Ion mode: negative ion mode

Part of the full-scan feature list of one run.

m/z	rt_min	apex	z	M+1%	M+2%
532.875	0.71	1.5e2	1	50	51
388.942	0.71	1.5e2	-	-	-
860.842	0.71	8.7e1	-	-	-
729.883	0.71	7.5e1	-	-	-
272.957	0.72	9.2e2	-	-	-
288.936	0.72	5.1e2	1	20	19
500.919	0.72	4.5e2	-	-	-
516.897	0.72	3.5e2	-	-	-
502.920	0.72	3.5e2	-	-	-
274.959	0.72	3.4e2	-	-	-
273.961	0.72	3.2e2	-	-	-
501.922	0.72	2.7e2	-	-	-
386.941	0.72	2.7e2	-	-	-
518.895	0.72	2.1e2	-	-	-
630.878	0.72	1.9e2	-	-	-
632.878	0.72	1.7e2	-	-	-
387.940	0.72	1.4e2	-	-	-
614.901	0.72	1.3e2	-	-	-
646.855	0.72	1.2e2	-	-	-
760.836	0.72	1.1e2	-	-	-
633.868	0.72	1.0e2	-	-	-
617.894	0.72	9.6e1	-	-	-
730.879	0.72	9.6e1	-	-	-
648.855	0.72	7.5e1	-	-	-
426.915	0.72	6.3e1	-	-	-
988.791	0.72	4.9e1	1	83	-
402.918	0.73	3.6e2	1	39	44
114.987	0.73	3.4e2	-	-	-
174.956	0.73	2.7e2	-	-	-
517.899	0.73	2.0e2	-	-	-
631.877	0.73	1.3e2	-	-	-
746.862	0.73	1.3e2	-	-	-
615.902	0.73	1.2e2	-	-	-
418.897	0.73	1.2e2	-	-	-
744.860	0.73	1.2e2	-	-	-
304.915	0.73	1.1e2	-	-	-
762.834	0.73	8.5e1	-	-	-
874.811	0.73	7.1e1	-	-	-
116.986	0.73	6.7e1	-	-	-
115.990	0.73	6.2e1	-	-	-
662.824	0.73	6.2e1	1	39	38
990.799	0.73	5.8e1	-	-	-
146.960	0.74	5.8e1	-	-	-
158.976	0.76	8.2e2	1	21	20
242.939	0.77	7.8e2	-	-	-
326.903	0.77	6.3e2	-	-	-
410.863	0.77	4.9e2	-	-	-
328.902	0.77	2.2e2	-	-	-
412.863	0.77	2.0e2	-	-	-
494.823	0.77	1.5e2	-	-	-
578.786	0.77	1.4e2	-	-	-
662.745	0.77	1.4e2	-	-	-
190.929	0.77	6.7e1	-	-	-
296.882	0.78	1.2e3	-	-	-
380.844	0.78	1.0e3	-	-	-
548.766	0.78	8.1e2	-	-	-
464.806	0.78	8.1e2	-	-	-
632.727	0.78	6.4e2	-	-	-
716.690	0.78	6.2e2	-	-	-
800.650	0.78	5.5e2	-	-	-
212.922	0.78	4.5e2	-	-	-
802.651	0.78	4.4e2	-	-	-
884.613	0.78	4.0e2	-	-	-
634.727	0.78	3.8e2	-	-	-
382.845	0.78	3.5e2	-	-	-
970.588	0.78	3.4e2	-	-	-
298.884	0.78	3.1e2	-	-	-
718.688	0.78	3.1e2	-	-	-
466.804	0.78	3.0e2	-	-	-
1052.538	0.78	2.7e2	-	-	-
1056.536	0.78	1.5e2	-	-	-
112.986	0.78	1.3e2	-	-	-
215.045	0.78	1.1e2	-	-	-
974.539	0.79	3.8e2	-	-	-
806.608	0.79	8.3e2	-	-	-
808.606	0.79	6.3e2	-	-	-
722.648	0.79	6.1e2	-	-	-
890.572	0.79	6.0e2	-	-	-
638.687	0.79	5.9e2	-	-	-
554.724	0.79	4.4e2	-	-	-
896.542	0.79	3.6e2	-	-	-
640.687	0.79	3.5e2	-	-	-
556.726	0.79	2.7e2	-	-	-
128.958	0.80	2.4e3	1	3	10
302.840	0.80	7.9e2	-	-	-
470.764	0.80	6.5e2	-	-	-
812.574	0.80	4.5e2	-	-	-
734.572	0.80	2.1e2	-	-	-
333.060	0.81	2.2e2	-	-	-
187.997	0.82	4.7e2	-	-	-
257.068	0.82	2.2e2	-	-	-
131.082	0.82	1.4e2	-	-	-
131.045	0.83	7.5e2	-	-	-
104.034	0.83	5.7e2	-	-	-
173.103	0.83	4.9e2	-	-	-
127.051	0.84	1.9e2	-	-	-
162.938	0.85	3.0e3	-	-	-
208.059	0.85	2.8e2	-	-	-
164.941	0.85	2.6e2	-	-	-
364.844	0.85	3.4e2	-	-	-
245.043	0.85	3.1e2	-	-	-
399.826	0.85	1.9e2	-	-	-
195.052	0.85	1.2e2	-	-	-
469.779	0.85	6.7e1	-	-	-
259.023	0.86	7.8e1	-	-	-
107.994	0.86	4.9e1	-	-	-
165.041	0.87	7.9e1	-	-	-
128.034	0.87	6.4e1	-	-	-
102.057	0.87	5.1e1	-	-	-
603.009	0.90	1.2e2	-	-	-
135.030	0.90	1.3e2	-	-	-
316.741	0.91	2.3e2	-	-	-
700.982	0.91	6.3e1	-	-	-
318.741	0.92	1.1e2	-	-	-
565.048	0.93	5.1e2	1	16	-
232.891	0.93	2.1e2	-	-	-
606.076	0.93	1.6e2	1	26	-
267.074	0.93	6.2e1	-	-	-
262.062	0.93	5.6e1	-	-	-
404.103	0.94	1.3e3	1	18	-
575.012	0.94	2.8e2	-	-	-
425.084	0.94	9.9e1	-	-	-
604.174	0.94	9.4e1	-	-	-
945.121	0.94	9.3e1	-	-	-
649.185	0.94	6.2e1	-	-	-
422.022	0.95	1.7e3	-	-	-
601.131	0.95	1.0e3	1	24	-
781.204	0.95	9.3e2	-	-	-
566.156	0.95	7.5e2	1	23	-
175.024	0.95	5.5e2	1	7	-
1161.272	0.95	5.3e2	1	43	-
440.090	0.95	4.3e2	-	-	-
819.149	0.95	3.9e2	1	39	-
424.026	0.95	3.1e2	-	-	-
540.050	0.95	2.9e2	-	-	-
242.080	0.95	2.8e2	-	-	-
376.038	0.95	2.6e2	-	-	-
943.256	0.95	2.3e2	-	-	-
189.005	0.95	2.2e2	-	-	-
441.086	0.95	2.0e2	-	-	-
1004.224	0.95	2.0e2	-	-	-
1323.329	0.95	1.5e2	-	-	-
179.054	0.95	1.5e2	-	-	-
913.272	0.95	1.4e2	1	49	-
531.121	0.95	1.4e2	-	-	-
539.144	0.95	1.2e2	-	-	-
517.144	0.95	1.0e2	-	-	-
918.133	0.95	8.6e1	-	-	-
194.935	0.95	7.6e1	-	-	-
1298.197	0.95	6.9e1	1	94	-
835.112	0.95	5.3e1	-	-	-
337.078	0.96	5.9e2	1	15	-
377.085	0.96	3.8e2	-	-	-
209.067	0.96	3.6e2	-	-	-
115.003	0.96	2.4e2	-	-	-
503.162	0.96	2.0e2	-	-	-
179.057	0.96	1.5e2	-	-	-
323.029	0.96	1.4e2	-	-	-
737.064	0.96	1.1e2	-	-	-
557.949	0.96	1.1e2	-	-	-
346.058	0.96	1.0e2	-	-	-
605.180	0.96	6.3e1	-	-	-
492.000	0.96	6.2e1	-	-	-
129.022	0.96	5.1e1	-	-	-
341.109	0.96	6.8e2	1	25	7
710.932	0.97	6.0e1	-	-	-
133.014	0.99	2.4e2	1	7	-
566.053	1.01	1.0e2	-	-	-
232.889	1.01	1.3e2	-	-	-
606.079	1.04	6.2e1	-	-	-
341.110	1.06	1.9e2	-	-	-
503.161	1.13	9.2e1	-	-	-
344.037	1.20	5.0e1	-	-	-
306.080	1.22	1.4e2	-	-	-
493.959	1.24	7.9e1	-	-	-
361.029	1.25	7.4e1	-	-	-
493.952	1.27	8.0e1	-	-	-
422.024	1.29	9.9e2	-	-	-
424.023	1.29	2.0e2	-	-	-
819.020	1.29	1.2e2	-	-	-
346.059	1.31	9.2e1	-	-	-
306.076	1.32	1.2e2	-	-	-
337.081	1.34	1.4e2	1	22	-
759.013	1.36	9.4e1	-	-	-
1152.022	1.36	9.1e1	-	-	-
1153.007	1.36	5.4e1	-	-	-
742.030	1.36	5.0e1	-	-	-
770.977	1.37	1.3e2	-	-	-
362.033	1.37	7.7e1	-	-	-
690.016	1.38	1.1e2	-	-	-
755.017	1.39	1.8e3	1	28	32
358.478	1.39	1.7e2	-	-	-
358.597	1.39	1.6e2	-	-	-
274.994	1.39	1.0e2	-	-	-
1154.007	1.39	5.5e1	-	-	-
1131.023	1.40	1.2e2	-	-	-
1129.009	1.40	1.0e2	-	-	-
508.909	1.40	4.9e1	-	-	-
719.052	1.41	9.2e1	-	-	-
1421.141	1.42	7.5e1	1	67	63
